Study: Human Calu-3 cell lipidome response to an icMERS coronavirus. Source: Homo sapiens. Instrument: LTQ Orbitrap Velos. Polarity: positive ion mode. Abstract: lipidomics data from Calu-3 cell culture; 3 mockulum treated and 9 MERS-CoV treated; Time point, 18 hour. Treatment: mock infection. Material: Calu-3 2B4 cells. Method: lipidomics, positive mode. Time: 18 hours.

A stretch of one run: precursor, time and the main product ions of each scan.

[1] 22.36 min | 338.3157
strong (>30%): 296.3445 320.2614 321.3489
medium (5-30%): 185.9880 198.2517 212.1461 226.2332 240.0628 264.2362 274.2696 294.2121 303.2721 310.2903
weak (<5%): 111.1095 125.0819 220.2005 222.0904 228.1004 254.9254 278.3421 285.3403 302.2678 309.3214 322.2557

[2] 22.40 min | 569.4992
strong (>30%): 465.3640 483.3751 496.6568 509.2303 511.3691 551.4776 552.5645
medium (5-30%): 243.0984 269.2810 270.2748 290.2941 302.0025 309.3136 323.3062 327.2036 341.2488 375.4572 381.0041 430.9819 479.4028 523.3799 525.3681 527.3957 534.4000 553.5696 560.2972 560.9168 563.4369

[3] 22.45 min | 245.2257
strong (>30%): 133.0530 134.0042 147.0465 148.1010 150.0667 161.1158 162.1079 163.1332 164.1879 175.2051 176.1105 190.1561 204.2484 218.2592
medium (5-30%): 95.0404 119.0108 120.0428 121.1036 122.0322 123.1235 124.0910 135.1221 136.1172 138.1759 149.1201 152.1813 189.2090 228.2204

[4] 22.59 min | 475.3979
strong (>30%): 363.2736 475.3984
medium (5-30%): 209.1508 321.2757 460.3752
weak (<5%): 140.1068 291.2288 403.3540

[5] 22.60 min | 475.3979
strong (>30%): 363.3347
medium (5-30%): 321.3079 364.3394 403.4362 419.2266 457.4442 460.4543 461.4432
weak (<5%): 209.1546

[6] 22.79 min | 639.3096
strong (>30%): 527.1851 583.2476
medium (5-30%): 394.0891 395.0912 526.1830 582.2446 639.3102
weak (<5%): 337.0226 393.0858

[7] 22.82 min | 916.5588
strong (>30%): 393.0858 525.1790 581.2416
medium (5-30%): 337.0231 469.1170 637.3046
weak (<5%): 147.1166 239.0462

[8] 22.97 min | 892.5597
strong (>30%): 581.2416 637.3043
medium (5-30%): 256.2628 393.0857 525.1791

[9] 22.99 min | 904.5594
strong (>30%): 581.2419 637.3049
medium (5-30%): 393.0861 525.1795
weak (<5%): 268.2630

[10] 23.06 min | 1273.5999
strong (>30%): 581.2567 637.3185
medium (5-30%): 525.1767
weak (<5%): 469.1751

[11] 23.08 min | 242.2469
strong (>30%): 224.2455 225.2162
medium (5-30%): 85.0526 116.0970 123.1225 141.0476 156.1029 171.0154 172.1451 182.1995 187.1962 200.0438 206.2220 207.1655 213.1113 233.1728 234.0329
weak (<5%): 110.0978 124.0434 165.0199 214.2325

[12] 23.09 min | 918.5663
strong (>30%): 581.2418 582.2448 583.2473
medium (5-30%): 393.0857 525.1792 526.1834 527.1846 637.3047 638.3080 639.3106
weak (<5%): 394.0888

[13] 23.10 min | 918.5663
strong (>30%): 638.4030 639.3727
medium (5-30%): 280.2230 582.3141 637.4161
weak (<5%): 281.2204 583.3069

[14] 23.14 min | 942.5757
strong (>30%): 525.1796 581.2421
medium (5-30%): 337.0233 393.0859 469.1163 637.3052

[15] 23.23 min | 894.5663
strong (>30%): 526.1831 527.1856 581.2423 582.2451 583.2478
medium (5-30%): 256.2632 257.2666 337.0234 338.0266 339.0281 393.0862 394.0896 395.0907 469.1175 470.1201 493.1116 525.1796 638.3070 639.3116 659.2869
weak (<5%): 147.1167 239.0469 258.2709 471.1242

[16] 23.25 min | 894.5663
strong (>30%): 638.4573 639.4202
medium (5-30%): 637.5171
weak (<5%): 582.3821 583.3447

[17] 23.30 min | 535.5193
strong (>30%): 268.2336 280.2401
medium (5-30%): 256.2875 263.1841 517.4626 518.7236
weak (<5%): 245.2211 281.0919 519.3256

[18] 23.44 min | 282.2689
strong (>30%): 247.2394 265.2499
medium (5-30%): 264.2675
weak (<5%): 245.2819 246.2707

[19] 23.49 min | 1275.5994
strong (>30%): 583.4766 637.5175 638.3878 639.4431
medium (5-30%): 413.1440 525.2786 526.3143 581.3668 582.3677 917.4998
weak (<5%): 527.3203 640.1262 707.7192 1002.3629 1257.8840

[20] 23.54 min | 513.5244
strong (>30%): 256.2633 257.2667 258.2697
weak (<5%): 271.1511 351.9327 406.9227

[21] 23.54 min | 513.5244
strong (>30%): 256.2468 257.2566 258.2484

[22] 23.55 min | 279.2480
strong (>30%): 279.2494
weak (<5%): 140.9946 149.1704 177.0064 237.1561

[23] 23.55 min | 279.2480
strong (>30%): 261.2211 262.2715
medium (5-30%): 80.9902 108.9482 135.0722 137.1232 149.1728 153.1796 165.1093 166.1581 167.1712 177.1313 187.1076 188.1818 191.1774 207.1176 223.1908 243.2815 244.1422 247.1581 259.2892 260.3260
weak (<5%): 96.9905 145.0062 155.1560 156.9539 229.0268 237.2616

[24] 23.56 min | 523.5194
strong (>30%): 104.1067 184.0731
medium (5-30%): 506.3597
weak (<5%): 395.3745

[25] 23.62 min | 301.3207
strong (>30%): 94.9891 190.9553 238.2551 255.2397 285.1788

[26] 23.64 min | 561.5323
strong (>30%): 306.3080 352.2925 543.4710 544.5081
medium (5-30%): 256.2468 264.1879 277.2543 280.2510 281.2726 289.2147 294.2279 301.2211 305.3622 347.4246 367.2860 395.2816 403.3207 420.2203 433.8197 434.8601 443.3436 461.3268 475.4700 501.3959 503.3636 525.3246
weak (<5%): 340.0728 489.2523

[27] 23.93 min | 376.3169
strong (>30%): 375.3230 376.3183
medium (5-30%): 376.2594
weak (<5%): 376.1092 376.1291 376.1525 376.1744 376.1979 376.3937 376.4170 376.4388 376.4606

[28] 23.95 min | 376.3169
strong (>30%): 112.9588 130.9787
medium (5-30%): 81.1019 83.0366 85.0826 302.2267 358.3445 359.3427
weak (<5%): 95.0955 97.0755 99.1008 111.0397 125.0791 139.0903 149.1972 253.2864 275.2944 293.2114 320.9807 331.3697 340.8923

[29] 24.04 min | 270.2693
strong (>30%): 253.1975
medium (5-30%): 235.2316 252.2525
weak (<5%): 151.1747 217.1856

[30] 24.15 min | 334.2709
strong (>30%): 304.2605
medium (5-30%): 334.2711

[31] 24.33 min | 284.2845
strong (>30%): 248.2155 249.2490 266.1983 267.2150
medium (5-30%): 247.2752
weak (<5%): 111.1493 157.1277 199.2020 213.1927 227.2147

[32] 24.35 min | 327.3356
strong (>30%): 98.9837
medium (5-30%): 101.9036 120.8536

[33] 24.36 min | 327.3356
strong (>30%): 250.9691
medium (5-30%): 105.0964 169.1279 174.9083 177.0774 197.1413 207.2413 209.1014 211.1913 213.1783 237.2020 243.2167 249.2074 255.2258 257.2701 267.1741 269.1696 280.2429 281.3055 291.3472 297.3582 310.3346
weak (<5%): 97.1195 203.1656 233.2325 265.2733 268.2873 283.1959

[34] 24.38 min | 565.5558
strong (>30%): 282.2983 283.2792 284.2612
weak (<5%): 266.2355

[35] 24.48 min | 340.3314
strong (>30%): 267.3025 312.3118 322.3640
medium (5-30%): 97.0935 123.0909 172.1293 186.1784 209.1984 242.2451 256.2600 266.3122 270.1701 280.3483 284.3208 298.2802 304.2675 305.3705 309.3028 323.2991 325.0628
weak (<5%): 108.9847 111.1094 121.0892 166.1255 264.2640 281.3317 294.3650 299.3207

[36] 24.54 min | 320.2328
strong (>30%): 302.2117
medium (5-30%): 85.0996 123.0600 138.0694 150.0506 163.0628 164.1999 165.1340 172.9388 189.1046 190.2403 208.0840 221.1808 224.2755 235.1466 242.2308 245.2115 261.0971 274.2506 275.3356 283.3381 284.2249 292.1847 303.2492
weak (<5%): 83.0062 203.2216 254.3171 318.3591

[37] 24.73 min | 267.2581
strong (>30%): 248.1875 249.2043
medium (5-30%): 81.0464 95.0815 96.0793 97.0476 98.0338 109.0536 110.1057 111.0897 123.0388 123.9696 134.9987 135.9928 137.1035 150.0766 152.0692 164.1552 178.1710
weak (<5%): 83.0858 112.0627 138.1302 139.0535 149.0904 151.1013 163.1691 166.0970 192.2294

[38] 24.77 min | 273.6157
strong (>30%): 217.1299 256.0908 257.2343
medium (5-30%): 127.0958 147.1008 175.0883 177.1428 187.2146 189.1850 201.2152 203.1757 213.2151 215.0317 239.0854 243.1855
weak (<5%): 199.0933 227.0510

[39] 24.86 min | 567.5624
strong (>30%): 284.3199 285.3352 495.4637 549.5954
medium (5-30%): 286.2975 361.3719 377.4047 426.4617 427.1614 435.4213 449.4664 452.3363 469.7396 479.3565 507.6029 509.4448 550.5845
weak (<5%): 252.2717 287.2089 325.3900 333.2604 364.3081 367.3856 451.3011 456.3704 465.1140 511.5640 525.0658

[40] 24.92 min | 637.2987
strong (>30%): 581.2418
medium (5-30%): 393.0857 525.1794 637.3043
weak (<5%): 184.0732 356.2018

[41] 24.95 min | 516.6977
strong (>30%): 115.0401 142.9695 159.8223 185.1223 271.1529 296.2999 346.9749 364.3234 366.0845 425.9346 453.1818 459.3270 499.3903

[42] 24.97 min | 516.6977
strong (>30%): 498.5613 499.5625
medium (5-30%): 181.0952 247.2371 311.2875 322.2962 329.2824 367.8898 375.7299 376.3644 385.4495 404.3329 405.3275 415.4444 428.6592 429.4120 442.4178 443.3997 445.4257 456.3071 457.3422 458.5293 459.3982 460.3348 480.4382 481.5281 500.6101 508.4702

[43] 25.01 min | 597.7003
strong (>30%): 455.1349
medium (5-30%): 263.2371 280.2620 282.2790 315.2338 315.7347 316.2357 348.1877 350.2038 351.2065
weak (<5%): 349.1874 352.2071

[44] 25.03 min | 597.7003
strong (>30%): 455.2048 456.5330
medium (5-30%): 457.4455 523.6031 579.6474 580.5425 581.6036

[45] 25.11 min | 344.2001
strong (>30%): 217.2406 218.1615 280.3502 326.3908 327.2960
medium (5-30%): 85.1179 106.1102 124.9757 138.0610 146.9955 151.1153 158.1648 190.1244 212.1346 241.2904 245.8176 247.2272 255.2122 259.1501 260.2104 286.1860 299.0249 300.2927 301.1114 314.9464 316.3500 329.0093 334.8043

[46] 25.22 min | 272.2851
strong (>30%): 88.9876 95.1246 102.0484 170.1443 173.1745 177.0763 254.2635 255.2801
medium (5-30%): 67.0719 83.0595 86.0084 100.0111 103.8803 116.0692 122.0344 123.1370 123.8669 124.9924 136.1361 158.0454 160.1452 186.1588 188.1488 214.1087 215.1417 220.2604 235.2736

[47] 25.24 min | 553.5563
strong (>30%): 270.2854 271.2887 272.2878 282.2806 283.2709 284.2746
weak (<5%): 266.3176

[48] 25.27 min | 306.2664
strong (>30%): 271.3111 289.2700
medium (5-30%): 135.0537 151.0174 166.1397 176.1577 208.2172 288.2290
weak (<5%): 149.1220 151.9942 191.1448 204.2025 205.2492 236.2647

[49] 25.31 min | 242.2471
strong (>30%): 224.1556 225.1900
medium (5-30%): 95.1288 102.0818 112.0885 147.1933 169.9812 178.1538 183.2209 196.9404 199.8965 207.2156
weak (<5%): 88.9487 109.1395 126.1285 130.1286 157.0895 158.1934 174.8103 182.1947 189.1344 205.1780

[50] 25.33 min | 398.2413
strong (>30%): 326.3569 338.3563 380.3768 381.3742
medium (5-30%): 183.1478 267.3106 275.2396 276.2662 325.3042 335.3372 379.4089
weak (<5%): 211.2581 250.2084 279.2629 294.1246 298.3606 343.3839 356.4076 363.3731

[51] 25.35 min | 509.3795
strong (>30%): 180.9732 240.0914 282.3275 437.4803 449.4452 491.4020
medium (5-30%): 104.0964 124.9569 181.9720 183.9860 228.1742 241.1116 261.0538 311.2470 368.3624 377.2619 393.4377 421.3862 422.4346 429.2997 435.3940 438.4893 446.2759 450.3164 451.3062 473.5108 488.8437 492.3890
